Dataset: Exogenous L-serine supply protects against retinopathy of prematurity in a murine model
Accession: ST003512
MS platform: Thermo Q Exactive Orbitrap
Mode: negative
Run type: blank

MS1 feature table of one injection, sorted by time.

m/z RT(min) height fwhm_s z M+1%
115.0023 11.39 2.4e4 64 - -
216.9204 11.39 1.2e4 39 - -
152.9848 11.39 9.4e3 11 - -
154.9807 11.41 8.6e3 79 - -
119.0390 11.41 7.9e3 66 - -
88.4888 11.41 5.5e3 45 - -
94.9961 11.43 2.5e4 12 - -
114.9003 11.46 1.6e4 151 - -
76.9809 11.46 7.3e3 99 - -
172.9152 11.50 1.7e4 26 - -
80.9734 11.50 7.3e3 8 - -
277.1433 11.53 7.4e3 82 - -
118.0495 11.55 1.7e4 15 - -
123.0599 11.57 2.9e4 12 - -
137.0261 11.57 1.3e4 162 - -
134.0457 11.57 8.9e3 69 - -
297.0253 11.57 6.5e3 12 - -
71.0125 11.57 6.4e3 61 - -
195.9379 11.62 1.4e4 200 - -
108.0553 11.62 5.8e3 65 - -
213.0880 11.64 1.3e4 7 - -
228.9568 11.64 7.1e3 115 - -
96.0553 11.64 6.8e3 22 - -
212.0927 11.64 6.3e3 35 - -
173.0454 11.64 6.2e3 43 - -
183.0099 11.64 5.4e3 10 - -
157.0505 11.67 3.0e4 25 - -
122.0345 11.67 2.8e4 30 - -
171.0662 11.67 2.8e4 18 - -
159.0661 11.67 2.5e4 15 - -
92.0241 11.67 2.4e4 39 - -
134.0345 11.67 2.3e4 18 - -
167.9818 11.67 1.7e4 153 - -
177.0767 11.67 1.6e4 6 - -
172.0614 11.67 1.5e4 14 - -
426.0208 11.67 1.5e4 22 - -
190.0719 11.67 1.4e4 22 - -
149.0454 11.67 1.4e4 15 - -
162.0658 11.67 1.4e4 39 - -
138.0658 11.67 1.3e4 18 - -
198.0770 11.67 1.2e4 25 - -
160.0501 11.67 1.2e4 7 - -
202.0720 11.67 1.1e4 8 - -
150.9366 11.67 1.1e4 173 - -
187.0612 11.67 9.8e3 18 - -
158.0457 11.67 9.1e3 7 - -
214.0720 11.67 8.8e3 10 - -
216.0877 11.67 8.7e3 8 - -
116.0240 11.67 8.4e3 17 - -
161.0455 11.67 8.1e3 36 - -
106.0197 11.67 8.1e3 26 - -
161.0818 11.67 8.0e3 18 - -
204.0877 11.67 7.4e3 32 - -
191.0923 11.67 7.3e3 25 - -
200.0927 11.67 7.0e3 8 - -
188.0564 11.67 6.3e3 47 - -
162.0771 11.67 5.9e3 31 - -
117.0192 11.67 5.5e3 25 - -
174.0771 11.67 5.5e3 42 - -
119.0600 11.67 5.4e3 43 - -
174.0658 11.67 5.3e3 44 - -
185.0819 11.67 5.2e3 42 - -
166.0608 11.67 5.2e3 39 - -
134.0415 11.67 5.1e3 18 - -
94.9623 11.69 2.4e4 32 - -
135.0549 11.69 5.9e3 35 - -
120.0188 11.71 2.2e4 44 - -
156.9501 11.71 9.9e3 157 - -
277.9993 11.71 6.4e3 83 - -
72.9918 11.71 5.4e3 79 - -
78.3853 11.71 5.1e3 58 - -
78.3848 11.73 6.5e3 25 - -
149.0454 11.76 1.0e4 11 - -
196.9349 11.76 7.4e3 21 - -
80.9734 11.76 7.3e3 17 - -
243.0987 11.76 5.9e3 22 - -
170.0808 11.76 5.6e3 19 - -
158.9504 11.78 7.8e3 17 - -
89.0132 11.80 5.8e3 28 - -
103.9975 11.80 5.7e3 147 - -
158.0709 11.80 5.6e3 18 - -
228.0877 11.80 5.6e3 44 - -
183.0662 11.80 5.3e3 36 - -
235.1690 11.80 5.3e3 106 - -
175.0611 11.83 1.6e4 17 - -
184.0615 11.83 7.9e3 22 - -
211.0725 11.83 6.6e3 33 - -
203.0924 11.83 6.0e3 43 - -
93.0081 11.83 6.0e3 11 - -
151.0610 11.83 5.8e3 25 - -
156.0552 11.83 5.4e3 50 - -
166.0211 11.83 5.4e3 17 - -
165.0767 11.83 5.3e3 73 - -
155.0349 11.83 5.3e3 17 - -
222.9135 11.85 2.1e4 137 - -
154.9640 11.85 1.5e4 10 - -
168.9472 11.85 1.3e4 130 - -
229.0106 11.85 1.0e4 15 - -
136.9899 11.85 5.6e3 135 - -
189.8633 11.85 5.4e3 113 - -
238.8875 11.87 1.0e4 42 - -
190.9293 11.87 7.0e3 33 - -
234.9310 11.90 2.6e4 203 - -
174.9606 11.90 2.1e4 203 - -
206.8360 11.90 9.6e3 46 - -
216.9205 11.92 1.1e4 17 - -
268.9067 11.92 9.5e3 99 - -
196.0614 11.92 6.5e3 65 - -
134.0709 11.92 6.5e3 29 - -
334.8786 11.92 5.2e3 33 - -
121.0198 11.92 5.1e3 74 - -
120.0189 11.94 2.2e4 25 - -
172.9157 11.94 1.5e4 30 - -
244.9045 11.94 1.2e4 130 - -
149.0454 11.94 7.7e3 8 - -
119.0235 11.94 5.5e3 48 - -
140.0087 11.99 1.6e4 118 - -
311.9004 11.99 1.3e4 145 - -
316.8769 11.99 6.0e3 42 - -
88.0392 12.01 9.8e3 14 - -
136.8617 12.01 7.4e3 36 - -
154.9115 12.01 7.3e3 25 - -
76.9567 12.01 6.5e3 33 - -
196.9351 12.01 6.4e3 17 - -
203.0547 12.01 6.3e3 30 - -
270.8794 12.01 5.3e3 104 - -
196.9017 12.01 5.3e3 18 - -
172.9983 12.04 1.1e4 18 - -
226.9492 12.04 8.1e3 44 - -
154.9815 12.04 6.6e3 46 - -
76.9810 12.04 6.6e3 123 - -
322.0434 12.04 5.7e3 15 - -
94.9962 12.06 2.5e4 21 - -
259.0213 12.06 1.0e4 21 - -
175.0611 12.06 9.7e3 15 - -
312.8976 12.06 8.3e3 97 - -
149.0453 12.08 7.5e3 6 - -
138.9400 12.08 5.2e3 25 - -
295.7689 12.13 9.6e3 33 - -
321.0998 12.13 5.7e3 21 - -
110.9385 12.13 5.3e3 8 - -
328.1821 12.13 5.2e3 35 - -
127.0499 12.15 7.0e3 14 - -
286.9107 12.15 6.1e3 146 - -
119.0395 12.15 5.9e3 21 - -
167.0425 12.15 5.5e3 10 - -
94.9628 12.17 2.4e4 33 - -
131.0447 12.17 1.5e4 10 - -
149.0455 12.17 8.8e3 7 - -
154.9640 12.17 8.0e3 10 - -
258.9022 12.17 5.5e3 19 - -
118.9920 12.20 7.3e3 60 - -
214.9381 12.22 1.1e4 24 - -
163.0233 12.24 1.1e4 37 - -
193.0339 12.24 9.1e3 62 - -
267.0710 12.26 1.5e4 21 - -
274.9051 12.26 1.4e4 21 - -
236.9201 12.26 1.0e4 24 - -
273.8899 12.26 8.6e3 29 - -
334.8717 12.26 7.4e3 16 - -
236.9867 12.26 6.4e3 13 - -
164.0339 12.26 6.1e3 102 - -
513.1639 12.29 2.9e4 22 1 28
471.1167 12.29 1.9e4 13 - -
289.0319 12.29 1.3e4 14 - -
192.9182 12.29 1.2e4 37 - -
563.1099 12.29 1.1e4 11 - -
327.1897 12.29 1.0e4 39 - -
224.9146 12.29 8.4e3 24 - -
439.0843 12.29 7.7e3 10 - -
577.1255 12.29 7.6e3 13 - -
341.2052 12.29 7.2e3 51 - -
158.0080 12.29 6.6e3 8 - -
296.8871 12.29 6.2e3 14 - -
84.7067 12.29 6.2e3 17 - -
245.0419 12.29 6.1e3 24 - -
353.2142 12.29 6.1e3 40 - -
376.8534 12.29 5.6e3 14 - -
327.1789 12.31 2.0e4 40 - -
256.8944 12.31 1.6e4 24 - -
408.8774 12.31 1.0e4 11 - -
313.1742 12.31 7.8e3 32 - -
221.9344 12.31 5.5e3 10 - -
236.9088 12.33 2.3e4 29 - -
313.8893 12.33 1.8e4 28 - -
94.9957 12.33 1.7e4 22 - -
435.1243 12.33 1.6e4 21 - -
158.9426 12.33 1.2e4 35 - -
372.8566 12.33 1.1e4 18 - -
95.9748 12.33 8.6e3 35 - -
309.1518 12.33 6.7e3 37 - -
426.8880 12.33 6.3e3 28 - -
218.9094 12.33 5.6e3 29 - -
294.8792 12.36 2.8e4 29 - -
253.9226 12.36 2.8e4 29 - -
196.9274 12.36 2.6e4 36 - -
135.9437 12.36 2.1e4 39 - -
348.9108 12.36 1.9e4 21 - -
246.9488 12.36 1.7e4 29 - -
390.8671 12.36 1.7e4 28 1 26
